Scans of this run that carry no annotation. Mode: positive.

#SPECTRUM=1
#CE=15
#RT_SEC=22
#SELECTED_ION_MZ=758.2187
[147.0651,16]
[149.0444,12]
[207.0330,22]
[221.0839,21]
[222.0855,7]
[267.0003,12]
[281.0505,100]
[282.0515,22]
[283.0504,8]
[324.9857,8]
[326.9661,14]
[341.0172,35]
[342.0179,14]
[355.0681,20]
[355.0747,9]
[415.0306,6]
[415.0390,11]
[417.0316,4]
[429.0880,16]
[430.0882,5]
[503.1064,15]
[758.2164,9]

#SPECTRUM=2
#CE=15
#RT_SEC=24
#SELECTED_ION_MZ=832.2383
[147.0652,15]
[207.0339,16]
[221.0847,53]
[222.0841,15]
[266.9976,23]
[267.0039,7]
[267.9987,9]
[268.9976,7]
[281.0512,56]
[282.0460,6]
[282.0526,7]
[326.9648,7]
[341.0145,18]
[355.0691,100]
[356.0701,29]
[357.0604,8]
[357.0737,9]
[400.9851,7]
[415.0338,12]
[416.0373,6]
[429.0868,6]
[832.2470,10]

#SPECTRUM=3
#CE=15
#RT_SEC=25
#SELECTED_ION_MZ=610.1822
[147.0652,30]
[148.0653,10]
[221.0783,9]
[221.0842,40]
[222.0835,9]
[250.9680,7]
[266.9994,72]
[267.9955,10]
[268.9993,10]
[281.0515,46]
[282.0470,7]
[283.0491,11]
[326.9643,11]
[327.9635,8]
[355.0702,100]
[356.0677,26]
[357.0692,22]
[400.9841,23]
[401.9821,9]
[403.9752,8]
[415.0377,9]
[610.1785,8]

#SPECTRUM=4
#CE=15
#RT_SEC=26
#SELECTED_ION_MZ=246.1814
[100.0769,60]
[101.0787,7]
[113.1174,6]
[117.1020,100]
[118.1063,28]
[119.0343,6]
[122.0747,6]
[127.0878,23]
[136.0431,16]
[146.9414,13]
[148.0835,10]
[150.1034,12]
[162.1267,7]
[162.9583,7]
[180.9810,8]
[181.1828,13]
[191.0020,53]
[191.1521,10]
[192.0896,10]
[204.1562,13]
[207.0337,38]
[230.1709,7]

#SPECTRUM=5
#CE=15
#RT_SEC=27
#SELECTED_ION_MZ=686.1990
[147.0650,36]
[207.0299,31]
[207.0352,21]
[209.0307,33]
[221.0833,25]
[222.0864,23]
[223.0814,29]
[267.0006,37]
[268.9963,20]
[281.0477,23]
[341.0182,100]
[342.0161,54]
[342.0223,28]
[343.0123,51]
[343.0207,37]
[344.0103,19]
[355.0697,27]
[356.0703,22]
[357.0624,46]
[429.0881,46]
[430.0838,34]
[431.0838,34]

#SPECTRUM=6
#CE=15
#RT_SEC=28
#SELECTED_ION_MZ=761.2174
[147.0669,100]
[207.0320,23]
[221.0842,72]
[222.0833,31]
[222.0893,28]
[223.0834,33]
[281.0454,51]
[281.0541,55]
[282.0490,82]
[283.0461,87]
[284.0493,24]
[326.9667,32]
[328.9604,41]
[341.0162,43]
[341.0253,30]
[342.0224,25]
[343.0151,79]
[355.0674,22]
[417.0371,26]
[429.0884,25]
[431.0894,36]
[761.2160,51]

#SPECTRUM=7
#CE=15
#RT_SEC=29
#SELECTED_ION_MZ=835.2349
[131.0338,16]
[147.0665,16]
[207.0317,17]
[221.0856,97]
[222.0838,20]
[223.0803,16]
[266.9995,35]
[267.9973,17]
[268.9969,23]
[281.0472,21]
[281.0554,32]
[282.0502,75]
[283.0445,35]
[328.9647,22]
[341.0177,19]
[343.0140,22]
[355.0694,98]
[356.0706,83]
[357.0657,100]
[357.0755,18]
[358.0641,30]
[835.2416,25]

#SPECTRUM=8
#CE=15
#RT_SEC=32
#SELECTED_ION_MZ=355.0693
[115.0273,17]
[116.1424,24]
[117.0601,27]
[141.9796,21]
[206.9978,18]
[230.1448,20]
[240.1184,17]
[245.1463,17]
[250.9686,100]
[251.9690,36]
[252.9680,34]
[266.9951,92]
[267.0016,22]
[274.7457,18]
[278.3252,17]
[279.9543,22]
[306.3059,19]
[312.1921,27]
[324.9920,16]
[325.9810,18]
[340.1867,31]
[351.7928,19]

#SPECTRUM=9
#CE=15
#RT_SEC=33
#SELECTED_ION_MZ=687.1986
[112.8986,20]
[147.0652,30]
[149.0603,19]
[207.0308,31]
[209.0316,21]
[221.0866,34]
[341.0213,100]
[342.0148,52]
[343.0128,62]
[343.0232,27]
[344.0127,39]
[355.0622,20]
[355.0714,24]
[356.0619,20]
[356.0694,55]
[357.0662,44]
[427.3132,25]
[430.0917,34]
[431.0793,27]
[431.0909,26]
[432.0800,36]
[687.1998,46]

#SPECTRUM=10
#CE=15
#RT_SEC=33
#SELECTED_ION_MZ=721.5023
[114.8923,58]
[176.0445,42]
[186.9612,37]
[261.1171,38]
[278.8200,75]
[290.2868,48]
[296.7791,51]
[307.2256,37]
[322.7181,39]
[338.3191,55]
[340.1749,37]
[403.1097,42]
[408.7149,45]
[499.1542,73]
[522.7313,37]
[523.2457,61]
[551.3408,51]
[590.6038,55]
[618.2185,42]
[622.3080,44]
[703.3703,39]
[721.5067,100]

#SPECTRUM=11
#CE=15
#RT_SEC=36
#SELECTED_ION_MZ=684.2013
[147.0663,20]
[149.0434,8]
[207.0331,30]
[208.0310,8]
[221.0838,38]
[222.0828,7]
[223.0797,6]
[266.9984,18]
[267.9999,8]
[281.0452,6]
[281.0534,11]
[324.9817,7]
[341.0168,100]
[342.0179,44]
[343.0145,15]
[355.0689,47]
[356.0682,10]
[400.9839,14]
[401.9854,8]
[429.0891,41]
[430.0894,17]
[431.0891,7]

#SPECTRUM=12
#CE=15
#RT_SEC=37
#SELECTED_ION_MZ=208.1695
[107.0880,3]
[136.0764,3]
[137.0815,4]
[138.0910,3]
[148.0753,5]
[149.0852,3]
[158.0850,3]
[162.0912,16]
[163.0995,8]
[165.1165,10]
[176.1069,48]
[177.1158,8]
[178.1207,25]
[178.1256,23]
[179.1189,5]
[179.1242,3]
[192.1381,92]
[193.1451,54]
[193.1695,3]
[194.1482,7]
[194.1759,3]
[208.1698,100]

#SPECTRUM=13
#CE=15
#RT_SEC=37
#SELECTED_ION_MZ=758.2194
[147.0654,27]
[207.0325,24]
[221.0849,32]
[222.0871,7]
[281.0504,100]
[282.0463,10]
[282.0532,13]
[324.9853,9]
[326.9597,7]
[326.9680,16]
[327.9644,8]
[341.0172,42]
[342.0140,11]
[343.0138,12]
[355.0679,12]
[355.0757,9]
[415.0361,13]
[416.0376,7]
[429.0805,7]
[429.0906,12]
[503.1028,9]
[758.2201,14]

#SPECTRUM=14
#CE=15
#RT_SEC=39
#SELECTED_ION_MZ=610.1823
[112.8954,5]
[147.0660,21]
[149.0443,7]
[207.0350,5]
[221.0850,40]
[222.0877,10]
[266.9991,69]
[267.9972,15]
[268.9962,13]
[281.0514,51]
[282.0524,13]
[283.0486,11]
[326.9619,10]
[355.0693,100]
[356.0698,28]
[357.0673,22]
[358.0736,6]
[384.9478,5]
[400.9843,24]
[401.9867,10]
[402.9844,8]
[415.0283,5]

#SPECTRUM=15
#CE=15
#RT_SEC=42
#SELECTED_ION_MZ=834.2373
[147.0680,26]
[149.0454,19]
[207.0330,29]
[208.0338,18]
[221.0840,57]
[223.0817,29]
[266.9985,70]
[281.0493,88]
[281.0553,31]
[282.0494,48]
[283.0424,21]
[283.0514,32]
[341.0164,37]
[342.0135,19]
[355.0674,100]
[355.0755,57]
[356.0681,89]
[356.0754,26]
[357.0673,67]
[358.0594,16]
[415.0344,29]
[834.2391,37]

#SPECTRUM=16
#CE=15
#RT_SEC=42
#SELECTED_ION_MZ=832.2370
[147.0654,13]
[207.0333,21]
[221.0838,41]
[222.0894,5]
[267.0002,19]
[281.0462,19]
[281.0516,51]
[282.0463,6]
[326.9638,8]
[341.0102,7]
[341.0184,15]
[342.0164,5]
[355.0691,100]
[356.0648,15]
[356.0720,20]
[357.0600,9]
[357.0706,11]
[415.0325,11]
[416.0326,5]
[417.0317,5]
[429.0876,9]
[832.2412,13]

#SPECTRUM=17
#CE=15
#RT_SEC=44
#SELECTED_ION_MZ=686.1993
[147.0645,62]
[207.0273,21]
[221.0834,60]
[266.9965,49]
[267.9998,22]
[281.0442,21]
[281.0517,28]
[282.0532,19]
[341.0109,42]
[341.0175,75]
[342.0185,82]
[343.0162,100]
[344.0200,21]
[355.0665,26]
[356.0747,18]
[357.0715,27]
[402.9813,25]
[429.0862,30]
[430.0878,73]
[431.0862,48]
[432.0876,19]
[686.1985,29]

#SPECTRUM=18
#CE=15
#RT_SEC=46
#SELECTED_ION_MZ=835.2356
[147.0658,17]
[209.0279,12]
[221.0842,46]
[222.0828,14]
[266.9967,37]
[269.0042,26]
[281.0513,85]
[282.0511,48]
[282.0559,20]
[283.0498,27]
[301.0602,16]
[341.0129,14]
[342.0138,13]
[343.0140,25]
[355.0685,100]
[356.0716,89]
[357.0607,34]
[357.0704,74]
[417.0388,23]
[563.5007,14]
[571.8630,12]
[833.4116,17]

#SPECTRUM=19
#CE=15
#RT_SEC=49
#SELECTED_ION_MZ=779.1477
[116.0703,4]
[217.1377,5]
[258.3167,6]
[280.0455,7]
[299.8745,5]
[306.9534,14]
[308.3313,5]
[314.0270,6]
[327.9747,5]
[397.7985,8]
[432.3929,6]
[501.5307,7]
[509.4560,11]
[512.4049,6]
[524.1218,5]
[542.3345,5]
[572.5134,6]
[602.8103,6]
[693.0282,9]
[755.9229,5]
[756.4323,7]
[779.1464,100]

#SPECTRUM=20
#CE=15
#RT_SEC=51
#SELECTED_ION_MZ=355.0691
[149.1355,9]
[158.0111,12]
[182.0954,14]
[212.0887,7]
[250.9673,69]
[251.9641,9]
[251.9734,26]
[252.9724,11]
[266.9914,20]
[266.9992,100]
[267.9952,27]
[268.9836,12]
[280.2313,12]
[308.9532,15]
[311.0774,8]
[325.9875,16]
[326.9674,9]
[327.3296,8]
[338.3514,10]
[339.1873,7]
[341.0162,16]
[344.9700,13]

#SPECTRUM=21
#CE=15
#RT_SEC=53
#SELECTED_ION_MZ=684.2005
[147.0663,27]
[149.0445,8]
[207.0325,23]
[221.0784,7]
[221.0844,29]
[266.9978,24]
[281.0518,19]
[282.0516,7]
[324.9843,8]
[325.9852,6]
[341.0167,100]
[342.0155,18]
[342.0225,10]
[343.0146,13]
[355.0689,26]
[356.0718,9]
[400.9782,6]
[400.9887,6]
[429.0883,41]
[430.0927,6]
[490.5262,7]
[684.2081,7]

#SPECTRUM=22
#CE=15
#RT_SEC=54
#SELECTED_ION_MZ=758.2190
[147.0659,22]
[207.0315,13]
[221.0840,19]
[222.0865,5]
[266.9992,7]
[281.0507,100]
[282.0508,24]
[283.0490,16]
[324.9869,6]
[326.9662,11]
[328.9622,4]
[341.0164,42]
[342.0210,11]
[343.0177,5]
[355.0700,13]
[415.0320,6]
[415.0434,8]
[429.0870,22]
[430.0915,5]
[503.1084,8]
[505.1128,4]
[758.2208,10]

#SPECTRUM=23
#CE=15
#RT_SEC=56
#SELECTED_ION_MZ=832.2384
[147.0658,15]
[207.0333,29]
[221.0841,50]
[222.0867,11]
[266.9993,28]
[267.9961,7]
[281.0507,69]
[282.0506,23]
[283.0502,16]
[300.0441,10]
[326.9692,11]
[341.0186,27]
[355.0684,100]
[356.0701,30]
[357.0667,15]
[357.0741,7]
[400.9835,10]
[415.0352,14]
[429.0833,8]
[430.0905,7]
[503.3962,8]
[832.2399,17]

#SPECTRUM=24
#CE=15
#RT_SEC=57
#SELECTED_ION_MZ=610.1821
[147.0660,15]
[149.0451,8]
[221.0842,57]
[222.0848,15]
[223.0797,10]
[265.0220,10]
[266.9949,46]
[267.0018,52]
[267.9962,20]
[268.9981,18]
[281.0506,63]
[282.0466,8]
[283.0473,9]
[283.2675,8]
[326.9664,15]
[355.0646,51]
[355.0708,100]
[356.0705,56]
[357.0702,36]
[384.9536,12]
[400.9828,24]
[401.9865,18]

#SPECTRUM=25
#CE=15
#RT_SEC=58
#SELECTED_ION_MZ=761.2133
[104.9481,19]
[112.8962,28]
[147.0650,59]
[149.0465,18]
[149.0608,29]
[208.0335,22]
[221.0835,58]
[222.0831,29]
[223.0812,44]
[281.0498,96]
[282.0505,100]
[282.0568,30]
[283.0485,97]
[284.0525,32]
[285.0542,18]
[341.0170,47]
[342.0204,54]
[343.0156,79]
[355.0696,29]
[357.0690,41]
[505.1083,19]
[761.2108,23]

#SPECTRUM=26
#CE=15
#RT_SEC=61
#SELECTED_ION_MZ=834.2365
[147.0639,22]
[149.0258,9]
[207.0321,18]
[221.0842,51]
[222.0873,19]
[223.1871,10]
[266.9973,19]
[267.9975,29]
[281.0509,68]
[282.0492,35]
[283.0468,18]
[341.0160,27]
[343.0129,12]
[355.0698,100]
[356.0669,69]
[356.0759,27]
[357.0687,52]
[400.9830,12]
[430.0865,13]
[431.0840,13]
[501.4073,11]
[834.2306,28]

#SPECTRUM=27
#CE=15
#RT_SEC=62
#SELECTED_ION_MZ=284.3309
[120.0797,2]
[124.0751,2]
[127.0532,3]
[128.1145,3]
[129.1078,2]
[131.0626,3]
[132.0802,6]
[164.9377,2]
[179.9623,4]
[185.1064,2]
[198.1144,3]
[226.9843,3]
[240.2410,2]
[242.9217,3]
[250.9680,5]
[255.0697,2]
[258.1378,3]
[267.0017,2]
[268.1212,2]
[270.9520,2]
[270.9639,2]
[284.3301,100]

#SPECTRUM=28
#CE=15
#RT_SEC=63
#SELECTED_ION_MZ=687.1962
[112.8963,46]
[147.0652,47]
[207.0270,17]
[207.0330,32]
[221.0854,51]
[223.0790,23]
[281.0481,16]
[282.0523,30]
[283.0481,15]
[341.0168,52]
[342.0121,24]
[342.0236,35]
[343.0138,98]
[344.0146,28]
[346.4028,100]
[355.0681,48]
[356.0711,24]
[357.0762,16]
[429.0880,56]
[431.0852,55]
[432.0870,20]
[458.7238,30]

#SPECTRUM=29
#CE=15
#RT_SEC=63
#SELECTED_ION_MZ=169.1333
[110.0954,100]
[111.0935,51]
[128.0496,85]
[151.0898,63]
[153.1371,46]
[154.1436,56]

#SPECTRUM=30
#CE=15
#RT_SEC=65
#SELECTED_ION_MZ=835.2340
[112.8943,20]
[147.0649,25]
[149.0443,29]
[207.0311,37]
[221.0789,19]
[221.0836,51]
[266.9985,49]
[267.9989,23]
[268.9954,34]
[281.0500,89]
[282.0528,25]
[283.0447,41]
[283.0541,22]
[341.0122,31]
[343.0131,20]
[355.0680,83]
[356.0632,44]
[356.0723,61]
[357.0596,45]
[357.0674,100]
[358.0684,23]
[835.2451,35]

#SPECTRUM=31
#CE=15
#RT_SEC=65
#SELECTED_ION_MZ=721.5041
[112.8972,37]
[176.8749,30]
[227.7734,49]
[236.9306,26]
[248.7821,26]
[273.9383,26]
[282.2733,34]
[371.6604,36]
[373.9083,27]
[389.9081,38]
[432.2548,27]
[453.3303,26]
[475.9682,35]
[487.2001,27]
[533.3985,29]
[600.7269,48]
[617.2316,26]
[675.1461,49]
[680.5272,57]
[715.9621,30]
[719.7754,36]
[721.5022,100]

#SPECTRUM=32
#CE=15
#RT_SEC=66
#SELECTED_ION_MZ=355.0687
[150.1066,14]
[192.9783,13]
[222.9363,22]
[236.1205,13]
[250.9660,50]
[251.9650,28]
[252.9651,14]
[266.9911,19]
[267.0005,100]
[267.9999,70]
[268.9809,17]
[268.9986,17]
[278.8343,14]
[324.9873,36]
[328.0152,60]
[329.9919,12]
[337.3390,22]
[338.1784,14]
[340.1845,18]
[341.0263,15]
[343.0144,13]
[355.0733,13]

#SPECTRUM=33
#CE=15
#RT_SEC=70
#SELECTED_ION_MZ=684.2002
[147.0653,15]
[149.0459,7]
[207.0316,37]
[208.0332,8]
[221.0837,32]
[222.0854,14]
[266.9994,24]
[281.0494,19]
[281.0566,5]
[282.0525,7]
[324.9852,11]
[341.0169,100]
[342.0125,14]
[342.0197,27]
[343.0133,14]
[355.0679,22]
[355.0765,9]
[356.0694,11]
[400.9841,13]
[429.0883,37]
[430.0820,15]
[431.0842,11]

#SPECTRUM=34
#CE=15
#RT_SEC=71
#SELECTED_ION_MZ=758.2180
[147.0658,32]
[149.0448,6]
[207.0324,21]
[221.0836,30]
[222.0849,6]
[266.9955,9]
[267.0022,9]
[281.0508,100]
[282.0499,20]
[282.0567,6]
[283.0495,13]
[341.0184,45]
[342.0179,18]
[343.0180,9]
[355.0673,16]
[356.0706,9]
[415.0332,17]
[429.0896,11]
[503.0972,8]
[503.1065,7]
[504.1015,6]
[758.2215,18]

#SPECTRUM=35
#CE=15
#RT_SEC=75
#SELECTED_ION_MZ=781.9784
[186.1102,18]
[202.1052,40]
[210.0858,30]
[216.1222,73]
[216.1273,25]
[227.1375,18]
[227.1973,95]
[298.2356,20]
[324.2187,24]
[399.2676,27]
[432.7773,35]
[510.4463,19]
[523.4647,21]
[533.3300,18]
[626.3275,19]
[674.9142,37]
[764.3832,39]
[765.3757,29]
[767.2969,20]
[768.4624,20]
[781.9742,95]
[781.9872,100]

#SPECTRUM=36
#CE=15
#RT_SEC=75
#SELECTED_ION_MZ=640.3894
[141.0709,8]
[142.0745,7]
[147.1180,7]
[148.1218,7]
[202.1064,6]
[216.1234,6]
[337.0226,24]
[338.0248,29]
[394.0874,13]
[395.0925,12]
[470.1242,6]
[471.1252,7]
[526.1818,15]
[527.1718,8]
[527.1857,38]
[528.1821,6]
[528.1931,8]
[582.2436,12]
[583.2465,100]
[584.2363,12]
[584.2531,34]
[640.3984,8]

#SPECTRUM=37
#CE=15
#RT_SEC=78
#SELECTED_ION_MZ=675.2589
[127.0497,22]
[165.0458,7]
[165.0494,15]
[166.0544,3]
[167.0813,4]
[201.0527,4]
[210.0876,100]
[224.1034,3]
[267.2276,3]
[295.1006,5]
[304.1668,10]
[304.1733,5]
[305.1690,4]
[347.2234,3]
[409.1740,11]
[513.2421,37]
[514.2508,3]
[517.1766,3]
[621.2418,4]
[622.2427,5]
[640.4086,3]
[675.2605,57]

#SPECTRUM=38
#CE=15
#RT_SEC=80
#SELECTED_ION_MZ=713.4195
[102.0681,6]
[102.0926,6]
[115.0400,15]
[115.0765,5]
[159.0665,20]
[167.0458,5]
[168.1088,8]
[177.1326,5]
[202.1082,5]
[216.1233,49]
[217.1280,7]
[281.0448,12]
[285.1843,6]
[298.2026,19]
[352.2854,9]
[357.1418,6]
[360.9963,7]
[361.0082,27]
[373.1161,9]
[382.9855,5]
[499.3010,15]
[713.4147,100]

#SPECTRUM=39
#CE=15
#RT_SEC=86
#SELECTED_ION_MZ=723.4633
[102.0915,1]
[133.0874,1]
[147.0791,1]
[184.1717,1]
[247.2043,1]
[248.2076,1]
[291.2306,1]
[341.2397,1]
[385.2658,1]
[423.3243,1]
[705.4736,1]
[706.4697,1]
[706.4869,1]
[723.4637,100]

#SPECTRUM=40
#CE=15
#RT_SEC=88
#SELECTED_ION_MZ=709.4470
[112.8940,1]
[155.0119,1]
[156.1037,1]
[216.1261,1]
[285.1794,1]
[289.9247,1]
[298.2072,1]
[367.1053,2]
[367.1136,1]
[498.8125,1]
[543.8245,1]
[549.6886,1]
[572.2011,1]
[601.3074,1]
[609.2354,1]
[625.8897,1]
[632.3333,1]
[636.8698,1]
[653.2327,1]
[693.1653,1]
[695.1904,1]
[709.4487,100]

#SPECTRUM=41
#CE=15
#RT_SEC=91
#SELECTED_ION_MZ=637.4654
[102.0671,7]
[131.0707,6]
[133.0860,47]
[147.1136,8]
[148.1195,6]
[155.0987,6]
[175.0163,6]
[177.1137,12]
[221.1366,7]
[245.2430,5]
[283.2642,10]
[337.0226,43]
[393.0841,21]
[469.1146,22]
[525.1788,35]
[526.1794,7]
[581.2420,100]
[582.2476,38]
[583.2529,5]
[628.9609,7]
[629.4627,6]
[629.9526,7]

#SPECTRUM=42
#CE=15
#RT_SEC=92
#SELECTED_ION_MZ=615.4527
[102.0666,76]
[117.0937,33]
[119.0857,39]
[122.0714,100]
[123.0821,70]
[133.0851,46]
[133.0887,87]
[164.9848,43]
[165.1295,79]
[171.1132,41]
[185.1553,32]
[199.1272,82]
[221.1358,64]
[241.1602,31]
[253.1137,40]
[281.1060,60]
[294.2395,32]
[357.0617,36]
[493.2450,34]
[539.0165,31]
[606.9372,30]
[615.4515,66]

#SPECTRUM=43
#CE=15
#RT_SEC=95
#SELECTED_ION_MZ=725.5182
[102.0671,11]
[117.0908,7]
[124.0803,8]
[131.0702,6]
[133.0863,65]
[168.1055,6]
[177.1116,34]
[202.1057,7]
[219.1227,6]
[221.1395,12]
[243.1522,5]
[444.3423,6]
[716.9941,20]
[717.0056,21]
[717.4977,14]
[717.5182,22]
[717.9940,6]
[718.0103,10]
[718.0273,6]
[718.5088,8]
[723.9474,6]
[725.5153,100]

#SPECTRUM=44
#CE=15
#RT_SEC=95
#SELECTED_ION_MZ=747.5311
[102.0680,22]
[117.0905,10]
[131.0698,6]
[133.0864,50]
[146.0933,9]
[177.1113,24]
[221.1375,6]
[309.1880,3]
[381.1570,4]
[679.4167,3]
[706.2518,4]
[710.4078,4]
[710.4352,4]
[710.9091,5]
[710.9531,5]
[728.5834,5]
[739.0243,22]
[739.5059,21]
[739.5272,12]
[740.0137,9]
[740.6083,4]
[747.5274,100]

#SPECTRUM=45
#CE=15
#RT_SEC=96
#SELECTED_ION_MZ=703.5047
[102.0670,71]
[112.8948,70]
[177.1104,91]
[321.0708,53]
[341.1795,78]
[352.9538,53]
[373.1780,67]
[390.0666,51]
[405.1632,79]
[406.1649,60]
[490.3217,49]
[553.2874,49]
[623.5029,63]
[645.7606,50]
[646.3215,58]
[666.4078,54]
[667.3781,94]
[667.8802,58]
[668.3953,55]
[683.7029,62]
[686.5201,63]
[703.5113,100]

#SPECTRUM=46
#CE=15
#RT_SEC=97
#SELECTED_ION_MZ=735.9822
[124.1211,24]
[133.0867,43]
[308.2880,24]
[331.1342,31]
[357.9270,34]
[367.1904,26]
[367.2036,31]
[389.1878,26]
[495.1647,39]
[509.4160,24]
[513.3257,26]
[606.3397,29]
[633.6120,40]
[683.6031,33]
[701.3990,29]
[702.4199,34]
[702.9332,49]
[727.4641,36]
[727.4805,24]
[727.9708,24]
[734.4276,100]
[735.9786,32]

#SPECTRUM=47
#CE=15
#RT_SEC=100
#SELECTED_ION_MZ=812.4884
[133.0856,4]
[177.1136,2]
[184.0694,4]
[184.0755,5]
[600.5056,2]
[606.9095,1]
[629.4797,1]
[631.5048,3]
[753.4773,12]
[754.4850,8]
[755.4935,7]
[756.4956,3]
[757.4466,1]
[776.4481,1]
[776.4643,3]
[776.9714,2]
[777.4595,6]
[785.9398,1]
[805.0607,2]
[805.5468,2]
[806.0504,3]
[812.4902,100]

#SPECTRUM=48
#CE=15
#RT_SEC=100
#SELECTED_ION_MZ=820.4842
[125.0007,2]
[133.0861,5]
[170.8596,2]
[171.1185,3]
[184.0740,17]
[185.0741,2]
[198.0892,5]
[230.9238,3]
[550.4905,1]
[635.3793,2]
[656.5185,2]
[695.0191,1]
[697.6152,2]
[717.3387,1]
[754.4534,2]
[754.9398,2]
[763.4058,2]
[782.4725,2]
[813.0539,2]
[813.5639,4]
[814.0788,1]
[820.4840,100]

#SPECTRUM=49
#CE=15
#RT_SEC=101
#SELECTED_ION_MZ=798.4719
[101.0609,6]
[133.0842,9]
[296.2950,7]
[343.1743,6]
[461.7486,5]
[538.4949,5]
[539.4937,5]
[547.3507,6]
[626.4097,7]
[642.2328,5]
[656.0158,7]
[657.7190,6]
[673.5120,7]
[711.5744,6]
[732.4191,6]
[741.4474,6]
[742.4729,5]
[772.6454,6]
[781.5319,6]
[790.7068,5]
[791.5434,8]
[798.4727,100]

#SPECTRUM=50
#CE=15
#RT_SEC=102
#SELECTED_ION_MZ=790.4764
[124.9997,8]
[133.0858,2]
[166.0575,1]
[177.1099,1]
[184.0735,100]
[185.0758,5]
[186.0755,2]
[236.1498,1]
[347.2784,1]
[436.9196,1]
[472.8073,2]
[495.2951,1]
[514.4107,1]
[549.4839,1]
[623.4855,1]
[623.5041,2]
[669.4863,4]
[730.4750,1]
[733.4554,1]
[733.5203,1]
[783.0358,1]
[790.4791,24]

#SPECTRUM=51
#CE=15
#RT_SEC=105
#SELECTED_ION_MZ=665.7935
[133.0835,100]
[134.0899,26]
[177.1131,65]
[195.1000,30]
[221.1382,29]
[228.1000,26]
[298.3140,27]
[392.1985,27]
[441.1070,26]
[451.2283,30]
[466.9680,32]
[477.3617,28]
[496.2692,31]
[496.2787,51]
[497.2728,26]
[498.2856,28]
[503.2167,33]
[552.3307,34]
[608.4075,32]
[613.2273,30]
[653.8704,28]
[661.1135,30]

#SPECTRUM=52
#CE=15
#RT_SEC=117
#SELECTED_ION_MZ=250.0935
[109.0506,1]
[119.0357,16]
[136.0619,100]
[137.0652,6]

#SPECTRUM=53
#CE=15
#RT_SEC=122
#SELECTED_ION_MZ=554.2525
[104.1070,3]
[163.9793,3]
[184.0728,1]
[427.2266,1]
[428.2226,2]
[429.2147,1]
[429.2263,3]
[499.2195,4]
[500.2107,7]
[500.2234,3]
[501.2159,4]
[518.2266,31]
[519.2261,5]
[519.2410,2]
[520.2203,2]
[520.2314,3]
[535.2217,1]
[536.2400,54]
[537.2413,11]
[538.2374,4]
[538.2520,2]
[554.2499,100]

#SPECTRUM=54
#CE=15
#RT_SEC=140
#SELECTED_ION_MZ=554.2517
[104.1048,3]
[163.9783,11]
[184.0739,4]
[339.2909,3]
[381.2067,3]
[488.2230,3]
[499.2182,3]
[500.2195,10]
[501.2129,3]
[518.2272,47]
[518.2385,15]
[519.2310,15]
[520.2157,2]
[520.2433,2]
[536.2423,59]
[537.2378,10]
[537.2523,10]
[538.2260,2]
[538.2414,13]
[538.2567,3]
[539.2431,2]
[554.2490,100]

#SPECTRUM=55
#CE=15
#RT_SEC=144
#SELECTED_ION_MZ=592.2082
[110.0727,1]
[184.0763,1]
[518.2202,1]
[536.2311,1]
[554.2352,1]
[554.2469,2]
[592.2086,100]

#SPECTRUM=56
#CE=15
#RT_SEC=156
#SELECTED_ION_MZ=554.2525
[163.9780,9]
[411.2153,4]
[411.2296,28]
[412.2286,6]
[429.2372,32]
[429.2460,9]
[430.2381,7]
[430.2473,6]
[431.2434,4]
[500.2190,50]
[501.2209,12]
[502.2249,5]
[518.2303,68]
[519.2347,15]
[520.2220,5]
[520.2394,3]
[536.2397,50]
[537.2411,13]
[537.2536,5]
[538.2265,4]
[538.2430,5]
[554.2505,100]

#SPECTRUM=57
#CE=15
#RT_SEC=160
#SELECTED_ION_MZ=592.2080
[592.2083,100]

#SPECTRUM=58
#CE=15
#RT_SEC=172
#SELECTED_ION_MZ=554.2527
[163.9776,9]
[248.0271,1]
[393.2180,3]
[411.2285,39]
[412.2308,7]
[413.2267,5]
[429.2383,59]
[430.2419,14]
[431.2398,6]
[500.2192,56]
[501.2229,16]
[502.2145,4]
[502.2274,4]
[518.2305,67]
[519.2332,18]
[520.2301,9]
[521.2319,2]
[536.2402,55]
[537.2423,16]
[538.2410,8]
[539.2421,2]
[554.2501,100]

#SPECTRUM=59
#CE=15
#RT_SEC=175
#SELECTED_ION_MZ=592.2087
[592.2086,100]

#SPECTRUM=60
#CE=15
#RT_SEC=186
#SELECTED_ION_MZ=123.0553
[105.0456,5]
[123.0552,100]

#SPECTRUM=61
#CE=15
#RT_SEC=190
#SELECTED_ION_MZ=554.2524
[163.9772,7]
[184.0726,4]
[411.2274,22]
[412.2311,8]
[412.2384,4]
[429.2385,41]
[430.2417,11]
[431.2292,3]
[431.2408,6]
[499.2224,5]
[500.2202,46]
[501.2196,10]
[502.2199,5]
[518.2305,60]
[519.2335,11]
[520.2205,3]
[520.2350,8]
[536.2405,70]
[537.2366,7]
[537.2488,11]
[538.2382,10]
[554.2501,100]

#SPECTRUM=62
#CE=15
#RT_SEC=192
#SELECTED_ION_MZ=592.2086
[554.2389,2]
[554.2518,1]
[592.2084,100]

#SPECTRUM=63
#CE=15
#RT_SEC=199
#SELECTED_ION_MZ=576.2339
[104.1071,1]
[184.0743,1]
[576.2343,100]

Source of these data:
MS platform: Waters SYNAPT G2-S
